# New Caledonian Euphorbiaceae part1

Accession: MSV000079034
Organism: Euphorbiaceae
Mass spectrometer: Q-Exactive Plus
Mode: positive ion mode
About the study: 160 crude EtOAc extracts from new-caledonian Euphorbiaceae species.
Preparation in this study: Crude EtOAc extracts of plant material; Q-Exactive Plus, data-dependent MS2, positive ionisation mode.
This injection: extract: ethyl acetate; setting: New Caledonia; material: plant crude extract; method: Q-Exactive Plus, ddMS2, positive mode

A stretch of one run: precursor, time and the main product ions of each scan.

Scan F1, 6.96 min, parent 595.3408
# strong [>50%]
465.267	467.284	511.273	529.283	531.299
# medium [10-50%]
262.086	280.097	294.077	449.237	450.243	451.251	480.217	495.237	496.248

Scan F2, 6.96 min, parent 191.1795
# strong [>50%]
95.086	121.102	135.117	191.180
# medium [10-50%]
69.071	81.070	83.086	93.070	97.102	107.086	109.102	149.133
# weak [<10%]
63.887	123.117

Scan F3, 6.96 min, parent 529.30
# strong [>50%]
483.251
# medium [10-50%]
293.115	319.131	484.252	497.267	511.282
# weak [<10%]
135.117	159.078	305.114	361.177	399.192	400.198	429.238	482.915

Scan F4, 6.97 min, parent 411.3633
# strong [>50%]
95.086	107.086	109.102	121.102	149.133	163.149	189.164
# medium [10-50%]
81.071	119.086	135.117	161.133	175.149	177.164	203.180

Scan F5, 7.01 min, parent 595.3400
# strong [>50%]
449.237	467.285
# medium [10-50%]
245.048	261.079	262.087	280.099	281.106	294.077	432.198	447.220	450.243	451.253	465.270	468.288

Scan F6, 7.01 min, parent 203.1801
# strong [>50%]
133.102	147.117	203.180
# medium [10-50%]
81.071	95.086	105.071	107.086	109.102	119.086	121.102	161.133
# weak [<10%]
69.071	93.071	175.149

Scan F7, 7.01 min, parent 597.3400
# strong [>50%]
89.061	451.234	469.281
# medium [10-50%]
264.082	282.092	294.078	295.081	296.073	450.240	452.242	453.249	466.273	467.266	468.288

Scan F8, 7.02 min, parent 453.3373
# strong [>50%]
95.086	107.086	109.102	119.086	121.102	133.102	149.133	159.117	173.133	175.148	187.149	201.164	205.159
# medium [10-50%]
177.164

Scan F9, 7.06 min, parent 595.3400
# strong [>50%]
449.235	467.283
# medium [10-50%]
261.079	262.085	280.097	281.106	294.076	450.240	451.252	465.268	468.285	511.274	529.282	531.298

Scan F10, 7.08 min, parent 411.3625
# strong [>50%]
95.086	107.086	121.101	163.148
# medium [10-50%]
81.070	109.101	119.086	135.117	149.132	161.132	175.148	177.164	189.164	203.179

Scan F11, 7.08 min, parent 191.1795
# strong [>50%]
95.086	121.101	135.117	191.179
# medium [10-50%]
63.954	69.070	83.086	93.070	97.102	107.086	109.101	149.133
# weak [<10%]
55.055	81.070

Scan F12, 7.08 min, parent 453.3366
# strong [>50%]
81.070	95.086	107.086	109.101	121.101	133.101	135.117	159.117	173.133	175.148	187.148	201.164	295.241
# medium [10-50%]
119.086

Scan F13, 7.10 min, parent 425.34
# strong [>50%]
81.070	95.086	107.086	109.102	121.101	135.117
# medium [10-50%]
119.086	123.117	133.101	137.133	147.117	149.132	161.132	189.163

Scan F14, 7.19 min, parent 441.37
# strong [>50%]
81.070	95.086	109.101	121.101
# medium [10-50%]
69.071	83.086	107.086	119.086	123.117	133.101	135.117	137.133	147.117	149.132

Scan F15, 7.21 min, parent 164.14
# strong [>50%]
113.964	164.144
# medium [10-50%]
72.938	131.974
# weak [<10%]
90.948	99.949	107.086	115.943	133.954	154.990

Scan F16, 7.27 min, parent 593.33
# strong [>50%]
509.256	527.267
# medium [10-50%]
478.200	493.225	494.231	510.260	511.238	528.271	529.282
# weak [<10%]
479.205	492.216	530.283	569.311	570.320

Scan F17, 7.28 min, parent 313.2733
# strong [>50%]
57.071	71.086
# medium [10-50%]
57.034	67.055	69.070	81.070	83.086	85.102	95.086	97.102	109.101	313.274
# weak [<10%]
55.055	89.060

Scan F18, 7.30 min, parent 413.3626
# strong [>50%]
57.071	69.070	71.086	83.086	95.086	97.102
# medium [10-50%]
55.055	57.034	67.055	81.070	85.102	109.101	121.101	135.117

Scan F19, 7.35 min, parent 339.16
# strong [>50%]
176.986	191.001
# medium [10-50%]
144.996	159.011	169.033	171.011	172.991	173.027	185.028	187.006	189.006	201.022	205.017	227.037

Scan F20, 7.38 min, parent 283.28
# strong [>50%]
57.071	69.071	83.087	97.102
# medium [10-50%]
55.055	71.087	81.071	95.087	100.077	109.102	111.118	114.092	121.102	135.118

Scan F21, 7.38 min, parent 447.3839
# strong [>50%]
95.087	107.087	121.102
# medium [10-50%]
57.071	69.071	71.087	81.071	83.087	109.102	135.118	147.118	149.134	173.134	411.366

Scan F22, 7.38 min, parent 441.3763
# strong [>50%]
81.071	95.087	107.087	109.102	121.102	135.118
# medium [10-50%]
119.087	123.118	133.102	137.133	147.118	149.134	177.165	189.165

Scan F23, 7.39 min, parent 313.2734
# strong [>50%]
57.071	71.086
# medium [10-50%]
57.034	67.055	69.070	81.070	83.086	85.102	95.086	97.102	109.101	313.275
# weak [<10%]
55.055	123.117

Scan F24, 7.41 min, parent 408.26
# strong [>50%]
183.082	201.092
# medium [10-50%]
81.071	87.045	143.087	155.087	173.097	184.085	202.096	211.114	229.124	271.135	285.151
# weak [<10%]
95.087

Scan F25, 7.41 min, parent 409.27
# strong [>50%]
183.082	184.085	201.093	202.096
# medium [10-50%]
81.071	87.045	95.087	109.102	173.097	174.101	212.117	229.124	230.128	272.138

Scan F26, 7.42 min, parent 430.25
# strong [>50%]
430.247
# medium [10-50%]
57.071	63.976	69.071	81.071	95.087	165.092	293.117	294.121	311.297
# weak [<10%]
63.980	71.087	107.087	109.102

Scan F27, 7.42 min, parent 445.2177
# strong [>50%]
81.071	95.087	109.102
# medium [10-50%]
57.071	69.071	71.087	83.087	107.087	121.102	123.118	133.102	147.118	159.118	381.355

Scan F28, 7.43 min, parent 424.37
# strong [>50%]
81.071	95.087	107.087	109.102	121.102
# medium [10-50%]
123.118	133.102	135.118	147.118	149.134	161.134	163.149	189.165	203.181

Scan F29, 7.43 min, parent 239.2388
# strong [>50%]
57.071	71.087	95.087
# medium [10-50%]
55.055	67.055	69.071	81.071	83.087	85.102	97.102	109.102
# weak [<10%]
64.021	89.061	123.118

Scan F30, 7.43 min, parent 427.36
# strong [>50%]
81.071	95.087	109.102
# medium [10-50%]
69.071	107.087	121.102	123.118	135.118	137.134	147.118	149.134	159.118	161.133	165.092

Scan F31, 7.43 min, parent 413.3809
# strong [>50%]
69.071	81.071	95.087	107.087	109.102	159.118
# medium [10-50%]
57.071	71.087	105.071	121.102	133.102	135.118	147.118	173.134

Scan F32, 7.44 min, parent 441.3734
# strong [>50%]
81.071	95.086	109.102	121.102	137.133
# medium [10-50%]
69.071	93.070	107.086	123.117	133.102	135.117	147.117	149.133	177.164

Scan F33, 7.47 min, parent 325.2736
# strong [>50%]
69.070	81.070	83.086	95.086	109.101	121.101	135.117	153.127
# medium [10-50%]
57.071	67.055	71.086	93.070	107.086	123.117

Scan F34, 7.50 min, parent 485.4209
# strong [>50%]
57.071	69.070	81.070	83.086	95.086	97.101
# medium [10-50%]
55.055	67.055	71.086	85.102	109.101	111.117	121.101	123.117

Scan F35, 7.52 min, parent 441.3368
# strong [>50%]
423.326
# medium [10-50%]
81.070	95.086	107.086	109.102	119.086	121.101	123.117	133.101	135.117	137.133	285.185	353.284	380.271

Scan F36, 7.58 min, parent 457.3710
# strong [>50%]
95.086	107.086	109.102	121.102	123.117	135.117	189.164	203.180
# medium [10-50%]
63.984	81.071	133.102	149.133	161.133	163.148

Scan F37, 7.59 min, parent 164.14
# strong [>50%]
113.964	164.143
# medium [10-50%]
72.938	131.974
# weak [<10%]
90.948	99.949	107.086	115.943	133.954	154.990

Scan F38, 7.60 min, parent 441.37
# strong [>50%]
81.070	95.086	107.086	109.102	121.101	123.117	135.117
# medium [10-50%]
93.070	133.101	137.132	147.117	149.133	159.117	191.180

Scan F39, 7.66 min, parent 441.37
# strong [>50%]
81.071	95.086	107.086	109.102	121.102
# medium [10-50%]
119.086	123.117	133.101	135.117	147.117	149.133	161.133	189.164	203.180

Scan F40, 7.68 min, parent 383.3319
# strong [>50%]
95.086	109.102	121.101	135.117	149.133
# medium [10-50%]
81.070	93.070	107.086	123.117	133.101	147.117	161.133	163.148	191.180

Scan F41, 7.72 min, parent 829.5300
# strong [>50%]
481.277
# medium [10-50%]
139.112	197.115	236.149	325.162	353.230	482.282	655.403
# weak [<10%]
64.015	69.071	307.151	474.378	499.288	656.404

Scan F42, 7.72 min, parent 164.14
# strong [>50%]
113.964	164.144
# medium [10-50%]
72.938	131.974
# weak [<10%]
90.948	99.948	107.086	115.943	133.954	147.044	154.990

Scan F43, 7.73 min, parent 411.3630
# strong [>50%]
81.070	95.086	109.101
# medium [10-50%]
69.071	107.086	121.101	123.117	133.101	135.117	149.132	161.133	163.148	189.164	191.180

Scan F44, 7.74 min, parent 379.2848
# strong [>50%]
133.101	179.107
# medium [10-50%]
93.070	107.086	121.065	135.117	161.096
# weak [<10%]
57.071	95.086	105.070	109.102	151.112	180.111	197.117

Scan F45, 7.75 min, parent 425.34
# strong [>50%]
95.086	107.086	109.102	121.101	135.117	201.164
# medium [10-50%]
81.070	85.065	119.086	133.101	147.117	149.133	161.133	187.148

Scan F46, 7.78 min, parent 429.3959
# strong [>50%]
57.071	69.070	81.070	83.086	95.086	97.102	109.102	165.091	311.295
# medium [10-50%]
67.055	71.086	107.086	121.101	135.117

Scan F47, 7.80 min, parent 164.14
# strong [>50%]
113.964	164.144
# medium [10-50%]
72.938	131.974
# weak [<10%]
90.948	99.948	115.943	154.990

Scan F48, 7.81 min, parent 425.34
# strong [>50%]
81.070	95.086	109.101	121.101
# medium [10-50%]
107.086	119.086	123.117	133.101	135.117	137.132	147.117	161.132	191.179	425.341

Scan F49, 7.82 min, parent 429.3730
# strong [>50%]
95.086	109.102
# medium [10-50%]
69.071	81.071	83.086	107.086	121.101	123.117	135.117	137.133	149.133	163.148	177.164	205.195

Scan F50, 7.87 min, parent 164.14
# strong [>50%]
113.964	164.143
# medium [10-50%]
72.938	131.974
# weak [<10%]
90.948	99.948	115.943	133.954	154.990

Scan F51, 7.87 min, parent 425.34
# strong [>50%]
81.070	95.086	107.086	109.102	121.101	137.133
# medium [10-50%]
69.071	123.117	133.101	135.117	147.117	149.133	163.148	175.148

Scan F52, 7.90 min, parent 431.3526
# strong [>50%]
95.086	109.101	121.101
# medium [10-50%]
81.070	107.086	119.086	123.117	133.101	135.117	147.117	149.133	163.148	175.148	189.164

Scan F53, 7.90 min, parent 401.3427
# strong [>50%]
95.086	109.102	137.133	203.180
# medium [10-50%]
81.071	93.070	107.086	119.086	121.102	123.117	133.101	135.117	147.117	161.133

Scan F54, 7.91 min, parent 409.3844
# strong [>50%]
81.071	95.086	109.102
# medium [10-50%]
69.071	83.086	107.086	121.102	123.117	135.117	137.133	149.133	161.133	163.148	191.180

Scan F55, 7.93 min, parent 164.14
# strong [>50%]
113.964	164.143
# medium [10-50%]
72.938	131.974
# weak [<10%]
90.948	99.948	115.943	133.954

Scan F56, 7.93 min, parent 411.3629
# strong [>50%]
69.071	81.070	95.086	109.102
# medium [10-50%]
57.071	107.086	121.101	123.117	135.117	145.101	147.117	157.101	159.117	175.112

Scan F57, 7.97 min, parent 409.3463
# strong [>50%]
95.086	109.101	121.101
# medium [10-50%]
81.070	85.065	107.086	119.086	123.117	133.101	135.117	147.117	161.132	189.163	203.179

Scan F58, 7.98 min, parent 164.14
# strong [>50%]
113.964	164.143
# medium [10-50%]
72.938	131.974
# weak [<10%]
90.948	99.948	107.086	115.943	122.071	133.954	135.104

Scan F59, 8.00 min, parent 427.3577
# strong [>50%]
95.086	109.102	121.102
# medium [10-50%]
81.071	85.065	107.086	119.086	133.101	135.117	147.117	149.133	161.132	177.164	203.180

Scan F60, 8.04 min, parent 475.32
# strong [>50%]
183.082	201.092
# medium [10-50%]
81.071	87.045	95.087	107.087	109.102	121.102	135.118	155.087	173.097	211.113	229.124	271.135
